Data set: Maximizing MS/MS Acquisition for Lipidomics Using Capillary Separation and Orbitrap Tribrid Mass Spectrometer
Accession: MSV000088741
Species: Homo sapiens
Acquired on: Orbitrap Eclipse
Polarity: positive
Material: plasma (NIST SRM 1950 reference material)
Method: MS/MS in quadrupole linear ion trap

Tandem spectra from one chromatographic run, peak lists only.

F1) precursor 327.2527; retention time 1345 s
strong (>30%): 56.973 99.013 127.038
medium (5-30%): 67.058 109.099 175.021 232.986
weak (<5%): 58.966 71.093 81.010 85.011 88.090 95.040 97.040 136.894 152.029 153.037 171.117 215.023 227.983 228.892 229.216 250.964 253.128 267.061 299.112 309.122

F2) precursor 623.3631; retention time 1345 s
strong (>30%): 314.291 606.306
weak (<5%): 61.942 80.983 91.044 95.064 104.056 184.096 511.287 567.300 606.927

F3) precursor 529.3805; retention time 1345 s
strong (>30%): 104.106 184.047
medium (5-30%): 86.084 417.306 473.339 511.432
weak (<5%): 60.014 258.026 346.360 361.165 452.239

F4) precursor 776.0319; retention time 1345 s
strong (>30%): 593.560 717.497
medium (5-30%): 86.053 146.909 184.109 285.174 384.672 426.707 441.873 468.901 483.807 510.829 514.945 526.567 542.832 552.886 571.612 578.917 606.000 715.952
weak (<5%): 354.736 357.117 427.166 495.813 509.893 511.183 526.951 552.073

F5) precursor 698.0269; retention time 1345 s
strong (>30%): 225.087 239.019 515.443 639.510
medium (5-30%): 86.081 146.877 149.036 167.035 221.079 295.074 299.089 313.074 369.147 514.459 638.481
weak (<5%): 73.002 91.020 121.154 226.913 238.116 280.823 354.926 355.418 471.760 475.476 515.919 555.749 637.949

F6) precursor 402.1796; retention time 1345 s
strong (>30%): 149.012 221.069 223.067 225.027 226.057 227.139 239.214 241.057 297.179 301.037
medium (5-30%): 73.005 91.021 98.911 123.051 151.007 166.916 169.110 171.038 221.950 228.982 240.217 282.994 295.124 296.014 299.166 300.166 315.015 386.151

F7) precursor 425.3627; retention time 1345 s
strong (>30%): 139.119 185.108 203.117
medium (5-30%): 57.004 71.088 121.123
weak (<5%): 69.087 81.076 93.107 95.085 97.126 111.146 131.146 149.114 157.121 165.134 167.109 203.814

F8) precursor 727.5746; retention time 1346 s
strong (>30%): 146.940 184.080 522.583 544.504 668.461
medium (5-30%): 86.072 521.485 543.536 667.483
weak (<5%): 70.966 81.065 85.063 97.129 108.956 123.075 147.982 184.851 211.137 237.269 238.179 439.272 440.085 521.952 524.396 543.156 709.547

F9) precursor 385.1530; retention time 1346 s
strong (>30%): 149.034 166.971 223.087 225.013 226.987 241.007 331.107
medium (5-30%): 56.979 73.046 80.978 91.007 109.014 151.046 165.141 168.999 220.987 226.023 228.899 239.049 239.981 274.866 297.000 298.145 299.089 300.091 300.845 301.208 358.756

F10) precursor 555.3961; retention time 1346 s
strong (>30%): 499.342
medium (5-30%): 443.265 555.391
weak (<5%): 224.048 387.295 498.901 500.157 537.348

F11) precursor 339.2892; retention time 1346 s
strong (>30%): 54.982 56.985 71.090 81.029 83.043 85.002 95.124 97.118 109.073 111.069 121.035 135.095 283.190 304.286 322.321
medium (5-30%): 66.967 81.971 86.104 98.128 100.077 112.061 114.015 123.159 125.045 136.056 149.098 150.077 298.939

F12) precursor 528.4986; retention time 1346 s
strong (>30%): 102.118 184.101
medium (5-30%): 84.986 85.941 86.951 88.008 262.300 283.297 374.673 416.268 472.226 510.369
weak (<5%): 81.099 83.084 111.035 132.981 173.066 187.110 311.180 328.111 338.358 392.806 415.391 451.352 465.383 485.342 493.417 511.432

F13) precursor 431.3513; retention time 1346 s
strong (>30%): 165.042 166.067 167.010
medium (5-30%): 56.940 71.079 81.084 83.039 85.091 95.069 111.127 151.108 163.112 164.131 177.123 179.032 189.131 191.116 192.121 193.118 203.126 205.140 206.119 207.058 217.158 221.129 375.217 403.431 413.362

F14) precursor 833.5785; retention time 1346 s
strong (>30%): 184.044
medium (5-30%): 86.069 185.056 186.057
weak (<5%): 104.106 124.976 187.128 239.108 355.074 514.483 550.277 551.394 638.490 648.553 650.493

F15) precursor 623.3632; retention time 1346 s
strong (>30%): 221.053 225.038 239.064 295.145 299.060 314.310 315.266 369.126 607.449
medium (5-30%): 73.046 149.085 167.001 184.083 227.008 281.042 313.043
weak (<5%): 91.051 123.079 223.070 315.848 326.261 339.236 354.977 359.103 368.250 512.379 568.346 606.437

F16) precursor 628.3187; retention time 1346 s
strong (>30%): 73.004 181.982 222.987 225.167 227.064 239.153 241.059 299.040 354.949 357.043 430.994
medium (5-30%): 88.972 149.046 167.030 221.142 229.052 287.101 295.155 297.098 301.047 355.268 356.193 359.320 359.998 360.985 372.936 453.370 555.536

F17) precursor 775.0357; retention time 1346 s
strong (>30%): 184.027 315.101 370.196 425.902 467.839 482.842 509.825 513.749 541.856 577.877 715.046
medium (5-30%): 221.105 225.977 239.153 239.931 355.703 371.989 383.951 440.343 440.999 447.338 471.715 483.821 537.083 551.912 562.824 578.218 605.189

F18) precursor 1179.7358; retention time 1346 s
strong (>30%): 262.207 546.577
medium (5-30%): 264.085 274.057 528.529 708.561 870.522
weak (<5%): 86.021 94.916 97.061 166.930 178.890 198.055 214.756 263.265 280.138 292.118 383.465 483.531 514.603 515.485 516.495 528.163 631.732 697.423 702.141 776.470 1161.242

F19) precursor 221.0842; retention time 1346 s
strong (>30%): 149.068
medium (5-30%): 57.029 73.026 91.022 92.986 177.043 208.940
weak (<5%): 55.050 69.022 73.981 75.009 81.020 83.080 92.061 97.074 105.034 109.125 111.139 121.123 123.140 125.087 135.059 138.940 163.038 167.034 195.134 205.095 211.021

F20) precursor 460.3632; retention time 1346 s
strong (>30%): 148.978 159.044 195.022 384.368
medium (5-30%): 56.996 70.981 73.073 81.081 83.111 84.997 91.037 95.072 150.998 159.963 167.097 221.154 223.099 225.073 226.174 226.966 239.012 241.185 268.288 285.079 297.065 299.077 300.996 371.243

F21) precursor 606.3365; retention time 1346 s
strong (>30%): 315.311 316.309
medium (5-30%): 104.063 184.038 224.988 314.255
weak (<5%): 61.895 74.012 86.108 148.903 166.943 220.981 225.948 227.154 239.083 240.086 270.017 286.243 295.076 356.083 449.234 459.268 465.316 496.168 521.305 573.508 590.304 590.714

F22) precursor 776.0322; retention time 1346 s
strong (>30%): 70.950 85.077 86.018 104.019 184.104 441.034
medium (5-30%): 68.943 80.973 83.062 95.026 109.006 183.785 238.273 256.321 395.073 421.222 490.004 512.997 520.061 564.175 594.444 595.390 719.410
weak (<5%): 74.000 146.936 470.830 593.881 719.737

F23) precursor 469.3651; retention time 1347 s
strong (>30%): 207.049 247.186
medium (5-30%): 95.079 125.103 164.935 415.045 453.509
weak (<5%): 69.008 81.049 86.008 87.086 97.019 105.136 111.093 122.907 149.143 173.136 184.103 204.950 219.203 233.217 271.322 359.031 370.238 393.039 411.318 415.400 453.972

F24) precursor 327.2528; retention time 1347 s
strong (>30%): 56.963 221.066 225.131 239.032
medium (5-30%): 57.976 70.962 72.952 91.063 98.943 109.067 127.050 128.091 234.164
weak (<5%): 68.982 76.024 81.012 83.001 84.111 97.059 110.112 111.064 149.136 154.011 167.072 227.047 232.872 310.182 311.224

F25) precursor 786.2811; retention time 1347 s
strong (>30%): 184.009
medium (5-30%): 86.065 95.106 109.093 282.334
weak (<5%): 69.034 70.942 81.017 83.104 84.987 97.059 120.995 125.063 137.150 185.004 189.142 239.213 264.145 290.185 308.329 603.554 727.518

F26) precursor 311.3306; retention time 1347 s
strong (>30%): 221.132 225.002 239.058
medium (5-30%): 54.973 57.033 69.067 71.067 73.021 83.064 91.123 95.106 97.090 111.093 227.070
weak (<5%): 58.943 80.935 101.019 109.011 121.157 135.122 137.075 149.109 163.199 209.123 223.171 251.251 275.166 293.193

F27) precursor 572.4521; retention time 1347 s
strong (>30%): 73.991 184.066 285.111 286.229 499.357
medium (5-30%): 69.049 70.984 79.051 81.066 82.975 85.066 91.005 92.965 105.098 109.020 121.135 122.139 124.907 131.020 133.174 135.123 161.130 211.162 397.408 470.349 536.628 554.480 555.365

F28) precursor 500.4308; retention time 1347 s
strong (>30%): 73.998 262.245 444.343
medium (5-30%): 143.069 203.106 387.201 388.273 443.281 465.307
weak (<5%): 55.972 58.897 68.936 95.088 109.099 137.024 188.152 201.145 229.043 231.204 256.264 314.320 315.253 339.122 385.106 427.427 429.310 440.309 447.290

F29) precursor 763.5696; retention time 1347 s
strong (>30%): 184.062 264.169 265.290 703.608
medium (5-30%): 185.068 186.075 282.201 283.147 365.239 490.998 622.538 639.744 643.518 683.558
weak (<5%): 108.986 119.017 299.039 305.276 336.347 349.802 465.288 491.338 503.476 504.502 505.371 505.897 704.255 731.632

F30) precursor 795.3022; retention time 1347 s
strong (>30%): 86.009 103.881 184.061 440.998 612.533 612.843 671.540
medium (5-30%): 71.064 186.057 201.244 256.169 299.794 394.290 440.181 441.345 462.895 476.312 490.099 520.031 563.725 564.105 649.569 693.007 735.434 736.183 736.563 777.547 778.253

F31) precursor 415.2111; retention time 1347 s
strong (>30%): 119.131 120.068
medium (5-30%): 151.055 152.039 177.076 191.056 192.118 205.117 345.952
weak (<5%): 56.907 70.965 72.929 73.969 81.067 83.092 85.053 91.055 111.092 129.063 135.127 136.134 150.061 178.031 202.070 206.084 216.149 219.162 398.225

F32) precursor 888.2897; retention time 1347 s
strong (>30%): 267.256 310.318
medium (5-30%): 81.035 83.064 85.089 95.045 97.124 109.021 123.084 183.131 292.171
weak (<5%): 85.968 111.102 165.081 184.022 210.267 262.057 267.882 282.144 284.149 293.223 309.902 328.024 328.397 442.475 546.602 619.506 620.439

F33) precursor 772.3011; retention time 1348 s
strong (>30%): 184.140
medium (5-30%): 221.025 239.152 268.292 294.240 490.081 533.942
weak (<5%): 69.018 74.001 86.106 97.124 104.132 111.105 125.099 126.050 149.068 166.924 184.981 225.009 295.071 299.076 315.351 316.231 369.108 496.191 728.391

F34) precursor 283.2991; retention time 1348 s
strong (>30%): 88.093 142.073
medium (5-30%): 54.917 56.952
weak (<5%): 69.008 71.042 81.091 83.080 85.028 95.067 97.123 142.894 265.076

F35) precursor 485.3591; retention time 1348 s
strong (>30%): 429.312 485.365
medium (5-30%): 142.162 184.114 337.018 373.255
weak (<5%): 89.054 102.094 121.053 123.082 133.060 143.094 153.931 174.052 202.162 255.044 268.857 270.924 284.132 311.176 339.064 345.329 366.073 373.680 421.079 450.382 467.366 468.517

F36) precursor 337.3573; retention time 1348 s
strong (>30%): 57.011 66.919 69.039 71.080 83.115 86.966 95.058 97.081 109.094 111.069 122.999 137.150 221.172 249.060 277.223
medium (5-30%): 58.983 85.006 107.073 135.123 139.008 147.047 165.060 175.110 203.165 239.192 281.098 295.273 319.333

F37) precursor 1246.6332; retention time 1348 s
strong (>30%): 469.375 469.691
medium (5-30%): 104.114 146.947 168.083 179.075 195.006 212.900 253.018 316.193 468.889 470.105 556.195 556.866 557.269 571.694 593.364 740.378 759.078 765.881 776.546 778.595 787.206 827.400 882.414 957.520 1219.038
weak (<5%): 594.533

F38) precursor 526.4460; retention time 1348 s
strong (>30%): 229.155 337.343 491.539
medium (5-30%): 67.049 81.068 83.064 86.074 95.109 100.089 102.099 105.084 106.017 109.040 123.124 124.938 132.997 137.070 155.101 180.903 184.074 185.045 185.971 244.991 327.172 473.308
weak (<5%): 85.019 163.023 508.280

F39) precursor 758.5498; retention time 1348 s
strong (>30%): 184.044
medium (5-30%): 185.093 186.106 339.335 603.603
weak (<5%): 86.090 125.025 187.083 236.241 299.059 355.114 358.978 381.308 575.395

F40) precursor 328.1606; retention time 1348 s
strong (>30%): 221.010 224.953 239.059 328.165
medium (5-30%): 56.974 57.998 71.008 72.999 91.079 98.987 127.099 227.001
weak (<5%): 55.055 68.927 81.070 84.970 109.071 123.029 125.027 128.104 148.946 152.154 176.166 216.991 229.122 251.089 265.130 310.094

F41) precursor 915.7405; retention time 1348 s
strong (>30%): 469.402 470.502 471.340 593.412
medium (5-30%): 123.097 184.112 278.955 279.318 286.993 375.175 398.467 412.213 438.191 442.171 469.047 470.097 540.845 577.378 578.103 585.839 589.433 629.367 643.523 679.032 703.047 718.344 849.526 861.525

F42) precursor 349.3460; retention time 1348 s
strong (>30%): 56.963 147.057
medium (5-30%): 66.988 68.992 71.028 81.009 83.011 95.103 97.014 107.078 111.102 119.072 120.926 123.050 125.090 135.179 137.090 149.001 151.029 163.075 181.195 228.991 275.247 289.193 293.000 303.191 331.368 332.150

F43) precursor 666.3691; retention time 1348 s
strong (>30%): 184.025 314.268 542.370 542.680 606.436
medium (5-30%): 142.071 147.063 239.265 239.767 299.353 353.096 369.171 480.586 500.181 535.949 540.480 540.936 541.463 554.258 571.298 582.028 592.163 612.875 617.091 624.386 634.745 636.589 648.949

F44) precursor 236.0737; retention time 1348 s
strong (>30%): 57.004 95.052 104.099 141.020 180.106 219.059
medium (5-30%): 55.922 57.962 77.073 82.047 105.134 109.007 133.158 135.070 158.954 171.162 175.998 178.989 193.962 218.102
weak (<5%): 43.022 59.047 87.052 89.008 102.081 144.143 162.088 177.166

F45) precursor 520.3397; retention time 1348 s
strong (>30%): 104.026 184.076 264.245 520.344
medium (5-30%): 74.013 102.140 252.299 282.226 429.287 502.305
weak (<5%): 59.985 86.006 158.995 159.986 165.173 256.262 258.064 262.202 263.226 300.011 337.153 360.013 381.472 382.262 383.299 415.946 443.196 461.135

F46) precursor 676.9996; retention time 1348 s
strong (>30%): 184.078 356.814 384.867 426.890 468.836 510.889 526.025 553.021
medium (5-30%): 125.083 184.792 185.202 372.759 384.381 398.825 399.679 400.706 426.020 440.871 442.024 442.658 468.046 483.990 511.490 584.833 585.160
weak (<5%): 400.147 511.830 558.025

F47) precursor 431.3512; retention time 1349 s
strong (>30%): 119.144 135.068 167.003
medium (5-30%): 57.016 68.935 71.018 85.039 150.980 165.129 166.054 168.025 179.070 193.111 207.019 221.098 414.320
weak (<5%): 80.985 82.993 94.947 109.133 129.092 158.996 194.119 208.265 235.092 281.025 361.978 404.397

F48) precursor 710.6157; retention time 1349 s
strong (>30%): 184.023
medium (5-30%): 119.099 185.018
weak (<5%): 86.062 124.963 235.001 464.706 510.748 693.337

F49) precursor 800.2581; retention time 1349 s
strong (>30%): 184.097
medium (5-30%): 80.997 124.058 185.020 186.109 328.267 524.515 555.834 556.146 557.080 558.763 618.516 742.435
weak (<5%): 266.852 279.207 284.223 401.017 428.103 500.126 545.396 550.365 556.528 557.947 575.194 587.018 617.242 677.003 742.799

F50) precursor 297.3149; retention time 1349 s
strong (>30%): 54.983 57.067 69.028 72.954 81.011 83.054 91.071 97.054 225.075 227.014
medium (5-30%): 71.042 75.049 93.061 95.014 107.109 111.063 121.049 125.102 133.071 135.122 139.088 148.940 199.094 226.019 229.040 279.318 281.046 283.011

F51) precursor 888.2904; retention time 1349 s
strong (>30%): 109.124 268.296 310.363 311.316
medium (5-30%): 81.017 83.014 95.098 95.989 97.048 110.014 123.087 123.993 184.053 266.201 267.961 268.719 280.197 284.229 293.218 310.890 329.166 441.361 547.551 593.517 621.409 669.557 776.450 871.646
